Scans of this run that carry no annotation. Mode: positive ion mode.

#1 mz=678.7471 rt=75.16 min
Abundant:
660.9348, 661.8473
Less abundant:
273.1886, 422.7220, 440.6666, 464.7440, 506.8642, 524.7831, 548.9019, 550.8558, 590.8806, 620.9381, 622.8997, 635.1255

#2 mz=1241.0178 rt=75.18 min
Abundant:
680.9323, 1223.4852
Less abundant:
652.8176, 653.7460, 654.8977, 680.2699, 681.8462, 708.8882, 1109.4536, 1181.6478, 1209.4717, 1213.3909, 1222.7073, 1224.3666

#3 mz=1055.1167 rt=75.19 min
Abundant:
1037.3875
Less abundant:
995.2938, 997.4426, 998.5360, 999.4272, 1009.4926, 1010.5414, 1019.4910, 1020.4336, 1038.3844
Low abundance:
978.1842, 996.3527, 1000.4615, 1023.3673

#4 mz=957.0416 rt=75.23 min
Abundant:
938.3472, 939.3309, 940.3341
Less abundant:
897.3297, 898.3339, 899.2799, 900.2632, 901.3636, 907.3777, 914.3057, 915.2910, 921.3333, 922.3149, 925.3494

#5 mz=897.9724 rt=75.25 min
Abundant:
880.2651
Less abundant:
631.9126, 645.8798, 673.9681, 687.9785, 716.0045, 730.1226, 758.0455, 772.0806, 800.1963, 814.1953, 840.2014, 842.2050, 879.5963

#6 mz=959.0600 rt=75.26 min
Abundant:
924.3468, 941.3479, 942.3191
Less abundant:
673.8602, 899.3911, 900.4242, 906.3329, 923.4099, 940.3278
Low abundance:
648.8191, 861.2126, 898.3057, 916.2324, 917.3260

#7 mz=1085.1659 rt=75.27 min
Abundant:
184.0731
Less abundant:
124.9999
Low abundance:
95.0853, 97.1012, 109.1009, 123.1168, 185.0781, 259.7397, 284.2952, 321.3159, 549.8340, 587.2783, 669.1710, 1067.1644

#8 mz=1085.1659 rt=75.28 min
Abundant:
1067.4088, 1068.3640
Less abundant:
785.9865, 814.0896, 832.8472, 1025.3579, 1029.2793, 1049.5015, 1050.5491, 1066.5626
Low abundance:
1038.5060, 1039.4250, 1043.2319, 1053.5020

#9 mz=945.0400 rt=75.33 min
Abundant:
927.3440, 928.2891
Less abundant:
887.2938, 910.3048, 926.4460
Low abundance:
619.9460, 620.9252, 885.2136, 886.1381, 892.0348, 899.4567, 909.4924, 913.2184, 929.3335

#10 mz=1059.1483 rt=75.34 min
Abundant:
184.0733
Less abundant:
217.1220
Low abundance:
178.0759, 350.8445, 534.0815, 605.8994, 849.2869

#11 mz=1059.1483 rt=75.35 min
Abundant:
1024.3733, 1041.2462, 1042.3762
Less abundant:
577.8160, 606.9659, 785.9064, 996.3788, 1001.6346, 1004.2506, 1006.3702, 1023.1031, 1028.9728
Low abundance:
1000.6168, 1003.3230

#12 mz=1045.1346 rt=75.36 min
Abundant:
1009.7683, 1010.5094, 1027.3757, 1028.3820
Less abundant:
720.1044, 721.1077, 858.9615, 971.4796, 985.1346, 987.4701, 989.2373, 992.4498, 1011.5153, 1013.4467

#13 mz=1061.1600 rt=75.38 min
Abundant:
1043.4503
Less abundant:
1005.2534, 1025.4604, 1026.4645, 1042.7517, 1044.3328
Low abundance:
1004.3638, 1006.1407, 1012.4426

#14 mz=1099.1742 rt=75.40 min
Abundant:
687.9181, 715.9216, 743.9806, 800.1052, 1081.4785, 1082.3567
Less abundant:
603.7900, 659.8439, 771.9325, 826.1149, 1042.4103, 1043.4310, 1065.4926, 1080.5159

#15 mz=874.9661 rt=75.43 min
Abundant:
857.3741, 858.1995
Less abundant:
562.8470, 574.9290, 575.7436, 590.9830, 603.8497, 689.9413, 816.5326, 856.6509
Low abundance:
577.7899, 829.3417

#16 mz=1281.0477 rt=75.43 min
Abundant:
694.5883
Less abundant:
519.6655, 552.7701, 722.6131, 1005.4705, 1155.6010, 1179.1637, 1262.5222, 1263.4166
Low abundance:
98.9480, 338.1976, 482.9546, 596.6133, 683.7495

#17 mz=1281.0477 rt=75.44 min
Abundant:
694.8255
Less abundant:
666.9041, 695.8771, 722.9698, 1029.0751, 1221.6754, 1262.7074, 1263.7791
Low abundance:
667.9182, 696.8192, 720.9095, 1207.6133, 1222.8700, 1245.8077

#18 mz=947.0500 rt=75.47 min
Abundant:
929.4409, 930.2594
Less abundant:
884.2047, 887.1068, 889.0732, 928.4836
Low abundance:
510.7078, 850.2102, 873.3799, 901.5500, 911.4353, 912.3392, 915.2698, 927.5657

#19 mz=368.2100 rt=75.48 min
Abundant:
148.9737, 156.1349, 159.1933, 229.0077, 236.2686, 265.7123, 295.3330, 323.3831, 327.2955, 332.4103, 334.0166, 359.3824

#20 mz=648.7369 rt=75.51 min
Abundant:
648.7374
Less abundant:
647.7272
Low abundance:
648.3576, 648.4069, 648.4559, 648.5076, 648.5504, 648.9086, 648.9548, 649.0054

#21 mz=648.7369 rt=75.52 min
Abundant:
648.3291, 649.0550

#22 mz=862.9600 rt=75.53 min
Abundant:
300.3265, 301.3299, 356.3893, 357.3925, 862.9628
Less abundant:
282.3160, 283.3194, 296.3316, 297.3351, 338.3784, 352.3943, 353.3977, 843.9459, 844.9491

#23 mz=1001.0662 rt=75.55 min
Abundant:
95.0852, 96.0099, 109.1012, 123.1173, 344.2854, 622.6816, 851.9694

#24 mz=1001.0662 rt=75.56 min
Abundant:
966.3043, 983.2225, 984.3683
Less abundant:
622.9385, 676.9902, 927.4127, 943.4087, 945.4933, 948.3530, 965.3533, 971.3201
Low abundance:
955.1791, 958.5546, 967.1815

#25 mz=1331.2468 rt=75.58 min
Abundant:
1314.7529, 1315.6591
Less abundant:
340.4104, 614.7098, 666.9720, 954.2036, 1091.5111, 1097.2003, 1232.6327, 1245.5529, 1272.8621, 1274.5624, 1313.6827
Low abundance:
744.9760

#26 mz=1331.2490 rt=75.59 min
Abundant:
1314.4799
Less abundant:
665.9486, 667.0309, 1176.5304, 1273.9785, 1312.8572
Low abundance:
475.6629, 523.7311, 631.9308, 776.1870, 877.9886, 960.0627, 1022.3374, 1315.1405

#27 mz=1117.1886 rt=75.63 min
Abundant:
1061.4172, 1099.4253
Less abundant:
415.7646, 671.6003, 860.2065, 991.2826, 1005.3412, 1060.2349, 1067.5247, 1073.4193, 1077.2996, 1079.5350, 1081.4171, 1100.5668

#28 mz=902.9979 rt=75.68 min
Abundant:
885.3651, 886.2854
Less abundant:
590.9626, 603.7118, 646.9836, 667.0028

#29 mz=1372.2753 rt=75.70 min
Abundant:
1353.7665, 1354.7374
Less abundant:
751.0308, 763.3383, 798.0734, 812.9304, 951.1519, 1154.5465, 1165.7196, 1274.8511, 1312.6581, 1313.9873, 1314.9714, 1316.7605

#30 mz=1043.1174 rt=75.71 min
Abundant:
1009.4031, 1026.2373, 1027.4352
Less abundant:
538.7725, 970.4777, 991.4702, 1008.5680
Low abundance:
539.9790, 932.1802, 969.7616, 983.5232, 984.5105, 986.4478, 988.3372

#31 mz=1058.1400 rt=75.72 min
Abundant:
184.0727, 217.1219
Less abundant:
119.0297, 130.0733, 184.9790, 204.7870, 241.7447, 286.9992, 307.0194, 348.8087, 511.5673, 526.4296, 559.4601

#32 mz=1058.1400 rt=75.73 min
Abundant:
1023.3428, 1040.4342, 1041.4673
Less abundant:
804.8518, 805.9541, 806.8585, 998.3054, 999.4261, 1000.4908, 1002.3506, 1005.6058, 1022.1646, 1028.1775, 1039.5161

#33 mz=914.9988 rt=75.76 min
Abundant:
897.2513, 898.2622
Less abundant:
880.3737, 896.3356

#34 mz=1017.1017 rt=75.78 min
Abundant:
1000.3651
Less abundant:
999.6531
Low abundance:
594.9664, 595.8325, 957.3373, 964.3335, 970.3542, 981.7380, 982.4574, 998.6929

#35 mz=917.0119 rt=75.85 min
Abundant:
899.2982, 900.2281
Less abundant:
857.0283, 882.2483, 898.2102
Low abundance:
324.6862, 576.8995, 618.9410, 632.8417, 772.9919, 787.0237, 803.2111, 859.1006, 887.3076

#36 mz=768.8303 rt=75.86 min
Abundant:
768.8315
Low abundance:
637.7066

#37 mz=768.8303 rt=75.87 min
Abundant:
637.9628
Less abundant:
636.9578

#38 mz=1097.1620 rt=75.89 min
Abundant:
97.1014, 184.0726, 219.9271, 242.1211, 252.2686, 288.7869, 412.0017, 525.8718, 638.3969, 792.2001, 941.9240, 1042.0253, 1080.1494, 1090.6932

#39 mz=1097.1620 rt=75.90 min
Abundant:
1080.5098, 1081.4260
Less abundant:
814.5513, 1024.5493, 1038.2432, 1042.5065, 1051.5725, 1062.5708, 1063.5314, 1079.5112
Low abundance:
743.9758, 769.9821, 787.2102, 1068.3621

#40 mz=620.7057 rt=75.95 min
Abundant:
602.8450

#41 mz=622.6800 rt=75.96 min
Abundant:
604.9586

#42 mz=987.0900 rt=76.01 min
Abundant:
987.0896
Less abundant:
95.0858, 97.1011, 111.1171, 123.1170, 125.1327, 300.3269, 969.0565
Low abundance:
109.1013, 368.0367, 487.4989, 521.1103, 730.7795, 816.5068

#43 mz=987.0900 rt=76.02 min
Abundant:
969.4629, 970.3315
Less abundant:
952.5074, 968.3823
Low abundance:
663.1357, 689.1127, 927.3629, 928.2943, 929.2021, 944.3076, 945.2722, 951.4800, 959.5348, 971.2982

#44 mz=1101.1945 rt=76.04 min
Abundant:
92.1251, 94.0536, 148.1510, 163.1476, 205.7900, 217.1221, 293.1107, 374.9733, 581.8604, 586.2672, 606.6566, 719.6893, 816.1704, 947.2978

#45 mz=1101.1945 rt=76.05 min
Abundant:
689.9575, 1066.5228, 1083.4868, 1084.5199
Less abundant:
605.8521, 607.0511, 717.9174, 802.0642, 828.1393, 1041.3334, 1042.3452, 1046.3888, 1048.4822, 1082.6732

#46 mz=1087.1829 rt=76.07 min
Abundant:
184.0732
Less abundant:
185.0772, 610.6713
Low abundance:
106.9248, 267.1620, 282.1937, 299.7206, 300.2845, 517.7870, 609.6628, 794.4321, 825.4345, 830.9399

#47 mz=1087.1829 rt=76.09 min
Abundant:
1052.5896, 1069.4142, 1070.3840
Less abundant:
539.1154, 762.2383, 835.0417, 1024.5933, 1029.7759, 1030.8577, 1032.5682, 1034.6168, 1045.3799, 1051.7404, 1068.8004

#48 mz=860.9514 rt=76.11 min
Abundant:
860.9517
Less abundant:
296.3311, 300.3260, 356.3888
Low abundance:
272.2948, 282.3155, 328.3575, 338.3778, 352.3937, 842.9409

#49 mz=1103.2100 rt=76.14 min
Abundant:
1085.4951
Less abundant:
540.9135, 851.1116, 863.1133, 920.1530, 1043.4968, 1045.3005, 1047.3457, 1048.3220, 1072.3636, 1086.4830
Low abundance:
542.7607, 1033.4384, 1101.2905

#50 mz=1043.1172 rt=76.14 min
Abundant:
123.1177, 158.1401, 200.9412, 230.1020, 263.1450, 426.2579, 472.2525, 556.2187, 622.6797, 653.7543, 753.3630, 860.8972, 873.3560, 1000.7630

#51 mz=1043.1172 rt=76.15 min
Abundant:
1008.4045, 1025.4321, 1026.4727
Less abundant:
594.9529, 622.9952, 969.3384, 983.4685, 990.4854, 1007.3827, 1011.2141, 1013.4520, 1024.7007
Low abundance:
984.2072, 989.7090

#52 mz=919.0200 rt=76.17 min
Abundant:
106.9229, 356.3898, 618.7171, 900.0252
Less abundant:
150.1393, 182.8021, 189.9438, 203.1299, 300.3257, 318.1083, 506.5784, 544.0201, 599.6447, 885.7386

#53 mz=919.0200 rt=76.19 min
Abundant:
900.4701, 901.2987, 902.2336
Less abundant:
535.8180, 563.8145, 577.7169, 831.1300, 857.2247, 859.0840, 861.0044, 883.1752, 884.0027, 887.2256, 903.3820

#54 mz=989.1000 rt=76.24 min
Abundant:
97.1016, 106.9233, 125.9914, 147.9091, 219.9892, 278.6966, 321.9294, 356.3893, 483.5157, 637.1584, 685.5796, 708.0678, 774.4597, 931.2860

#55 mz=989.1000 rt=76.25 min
Abundant:
970.3958, 971.3082, 972.2649
Less abundant:
913.2751, 929.2900, 931.1968, 953.3591
Low abundance:
911.2267, 915.2754, 928.3936, 930.2174, 943.3925, 945.3011, 954.2275

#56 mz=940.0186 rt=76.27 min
Abundant:
922.3398
Less abundant:
603.9056, 643.0101, 660.0360, 729.9543, 786.1704, 814.3927, 842.2761, 866.3409, 870.2614, 882.2777, 913.3461, 921.4122, 923.3169

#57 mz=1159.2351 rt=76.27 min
Abundant:
126.1291, 134.0065, 159.9583, 179.8239, 347.2097, 582.2787, 682.0964, 683.8561, 789.7924, 847.8544, 972.3733, 1079.2371

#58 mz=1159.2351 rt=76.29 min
Abundant:
1103.4960, 1141.5460
Less abundant:
832.1930, 858.8230, 865.2025, 1005.3990, 1014.6913, 1062.2631, 1083.5762, 1089.3853, 1099.1979, 1100.2458, 1101.7898, 1142.6222

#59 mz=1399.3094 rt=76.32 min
Abundant:
1383.7679
Less abundant:
409.4370, 427.4668, 688.9406, 796.9248, 850.8651, 861.5386, 891.8099, 1023.4554, 1267.5027, 1301.8783, 1340.8502, 1342.5780, 1382.6793

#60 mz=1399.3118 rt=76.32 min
Abundant:
1382.7631
Less abundant:
475.7495, 822.0997, 892.1250, 952.2399, 1026.3284, 1078.5016, 1090.3015, 1146.3466, 1164.4673, 1232.4880, 1300.5885, 1380.9412, 1381.9977

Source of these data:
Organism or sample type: Homo sapiens
MS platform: LTQ Orbitrap Velos
Run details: treatment: mock infection; method: lipidomics LC-MS/MS positive mode, HSS T3 column, LTQ Orbitrap Velos; time: 24 h; material: primary human airway epithelial cells
Title: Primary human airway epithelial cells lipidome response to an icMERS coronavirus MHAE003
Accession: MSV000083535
